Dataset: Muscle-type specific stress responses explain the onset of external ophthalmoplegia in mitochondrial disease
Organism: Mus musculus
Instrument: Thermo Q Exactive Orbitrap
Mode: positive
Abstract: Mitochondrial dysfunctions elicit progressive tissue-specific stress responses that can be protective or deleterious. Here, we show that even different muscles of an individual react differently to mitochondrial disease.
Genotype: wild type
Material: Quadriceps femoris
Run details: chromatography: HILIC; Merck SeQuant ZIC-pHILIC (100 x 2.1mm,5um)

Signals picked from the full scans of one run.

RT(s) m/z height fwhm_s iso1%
591 255.145 8.8e5 8 -
591 58.065 7.6e5 9 -
591 620.967 6.4e5 7 -
591 639.485 4.1e5 5 -
591 58.064 4.1e5 8 -
591 262.103 2.2e5 6 -
591 106.086 1.5e5 9 -
593 258.001 6.3e5 9 -
593 59.890 5.9e5 7 -
593 290.989 4.7e5 8 -
593 55.673 4.0e5 8 -
593 703.989 3.7e5 6 -
593 601.528 3.6e5 6 -
593 167.972 2.7e5 7 -
593 217.107 2.6e5 16 -
593 186.054 2.0e5 6 -
594 789.051 1.9e6 9 41
594 126.030 8.1e5 9 -
594 727.540 6.6e5 5 -
594 583.011 4.6e5 6 -
594 86.060 4.0e5 9 -
594 366.144 3.9e5 7 -
594 403.543 3.5e5 6 -
595 726.543 7.1e5 6 -
595 562.082 6.2e5 6 -
595 110.007 2.9e5 7 -
595 59.890 2.6e5 7 -
596 643.107 1.7e6 8 -
596 645.058 1.1e6 6 -
596 778.585 8.8e5 6 -
596 708.564 8.5e5 5 -
596 343.165 7.3e5 10 -
596 80.964 6.2e5 7 -
596 69.563 4.7e5 5 -
597 768.120 1.1e6 7 -
597 395.074 7.9e5 8 -
597 454.094 4.6e5 7 -
598 348.071 2.1e6 8 -
598 127.019 1.9e6 20 -
598 751.095 1.9e6 8 -
598 295.027 1.2e6 9 -
598 206.048 8.3e5 7 -
598 55.673 6.3e5 6 -
598 252.034 6.0e5 13 -
600 72.055 2.3e6 6 -
600 757.149 2.1e6 5 -
601 261.145 2.4e6 14 -
601 545.076 2.4e6 9 -
601 465.099 1.6e6 9 -
601 57.045 1.5e6 8 -
601 91.688 6.4e5 26 -
602 763.203 1.6e6 9 -
602 69.045 5.1e5 7 -
603 382.106 2.0e6 12 -
603 126.061 1.0e6 12 -
604 132.198 2.4e6 19 -
604 132.100 2.3e6 20 -
604 769.259 2.2e6 8 -
604 132.052 1.7e6 21 -
605 551.131 2.2e6 14 -
605 87.055 1.0e6 27 -
608 57.045 2.5e6 10 -
608 781.367 1.9e6 6 -
609 394.216 1.4e6 7 -
610 301.102 1.2e6 8 -
610 245.136 1.2e6 8 -
611 432.171 2.0e6 8 -
612 295.047 2.5e6 9 -
612 278.146 2.4e6 6 -
612 152.022 1.3e6 8 -
612 115.050 1.2e6 17 -
613 333.003 1.7e6 6 -
613 230.096 9.7e5 9 -
613 348.070 9.6e5 12 -
615 207.989 2.3e6 10 -
615 433.106 1.8e6 6 -
615 477.117 1.7e6 6 -
615 343.165 1.0e6 13 -
616 110.027 2.4e6 10 -
616 101.071 1.6e6 9 -
616 148.073 1.4e6 8 -
616 129.066 1.1e6 10 -
616 454.160 9.0e5 5 -
616 191.066 8.2e5 5 -
616 390.036 5.4e5 8 -
617 233.059 1.5e6 6 -
617 224.986 7.5e5 3 -
618 179.048 1.8e6 9 -
618 615.174 1.3e6 6 -
618 171.017 1.2e6 6 -
618 208.973 9.7e5 7 -
618 131.956 8.1e5 9 -
619 171.077 1.0e6 13 -
619 386.000 6.3e5 6 -
619 265.024 6.1e5 7 -
619 295.081 5.4e5 7 -
619 421.958 4.9e5 6 -
619 79.990 4.0e5 14 -
620 176.875 2.4e6 8 -
620 132.101 1.4e6 14 -
622 224.128 2.2e6 13 -
622 102.128 2.1e6 13 -
622 250.051 2.0e6 7 -
622 377.098 1.3e6 7 -
622 169.061 1.0e6 6 -
622 190.119 9.6e5 8 -
622 242.133 6.5e5 9 -
622 326.108 6.3e5 6 -
622 70.065 5.7e5 10 -
622 74.060 3.4e5 6 -
622 102.091 3.3e5 9 -
623 88.076 2.0e6 8 -
623 59.061 1.2e6 22 -
623 120.066 6.8e5 16 -
624 222.112 5.5e5 9 -
625 82.052 1.4e6 9 -
625 222.029 1.2e6 10 -
625 534.197 1.0e6 9 -
625 58.065 4.1e5 14 -
625 305.023 3.7e5 6 -
625 381.079 3.5e5 6 -
626 360.150 9.5e5 9 -
627 309.059 2.1e6 10 -
627 358.183 1.2e6 14 -
627 226.751 5.3e5 14 -
629 227.082 1.3e6 7 -
629 227.149 9.8e5 5 -
629 182.093 5.2e5 14 -
629 166.098 4.9e5 13 -
629 578.235 3.7e5 9 -
630 102.055 1.4e6 10 -
630 159.157 6.8e5 28 -
630 55.018 3.5e5 9 -
630 93.043 2.2e5 13 -
631 82.052 2.4e6 10 -
631 56.778 1.3e6 10 -
631 81.045 1.2e6 20 -
631 152.082 1.2e6 8 -
631 249.096 1.2e6 14 -
631 95.060 1.1e6 8 -
631 72.044 1.1e6 9 -
631 227.479 7.6e5 9 -
631 226.840 5.2e5 12 -
631 251.185 4.6e5 51 -
632 438.202 2.4e6 21 -
632 497.210 2.2e6 9 32
632 180.077 2.0e6 13 -
632 679.327 1.8e6 7 40
632 442.170 9.6e5 9 -
632 272.100 5.8e5 12 -
632 136.051 5.5e5 10 -
632 266.067 5.0e5 15 -
632 211.085 5.0e5 16 -
632 94.052 3.5e5 13 -
633 227.095 2.6e6 12 -
633 122.071 1.3e6 13 -
633 192.077 7.3e5 14 -
633 87.044 6.6e5 9 -
633 227.388 5.3e5 12 -
634 138.066 7.0e5 16 -
634 146.071 5.5e5 15 -
634 56.050 3.1e5 60 -
636 86.060 8.5e5 10 -
636 114.562 6.2e5 15 -
636 258.110 4.3e5 8 -
636 86.096 2.6e5 14 -
637 242.077 1.8e6 8 9
637 203.223 1.0e6 14 -
637 162.076 1.0e6 10 -
637 146.118 7.1e5 13 -
637 362.086 5.9e5 13 -
637 439.205 5.1e5 21 -
637 210.106 4.1e5 16 -
637 302.135 3.2e5 7 -
638 319.120 5.2e5 16 -
638 193.144 3.5e5 40 -
639 60.045 2.2e6 6 -
639 170.033 1.9e6 7 -
639 128.018 1.1e6 7 -
639 143.049 1.1e6 6 -
639 72.056 5.5e5 6 -
639 249.108 4.9e5 8 -
639 148.080 3.1e5 15 -
639 115.050 2.6e5 6 -
640 176.055 2.3e6 8 -
640 156.073 5.9e5 3 -
640 562.094 4.6e5 5 -
640 125.071 2.6e5 10 -
640 115.123 1.9e5 29 -
640 467.127 1.3e5 6 -
641 88.039 2.1e6 9 -
641 61.040 1.4e6 15 -
641 285.119 1.0e6 10 -
641 100.076 6.4e5 13 -
641 97.040 5.4e5 13 -
641 69.045 3.3e5 31 -
641 124.087 2.5e5 9 -
641 112.087 2.2e5 20 -
641 56.013 2.1e5 10 -
641 194.033 2.0e5 7 -
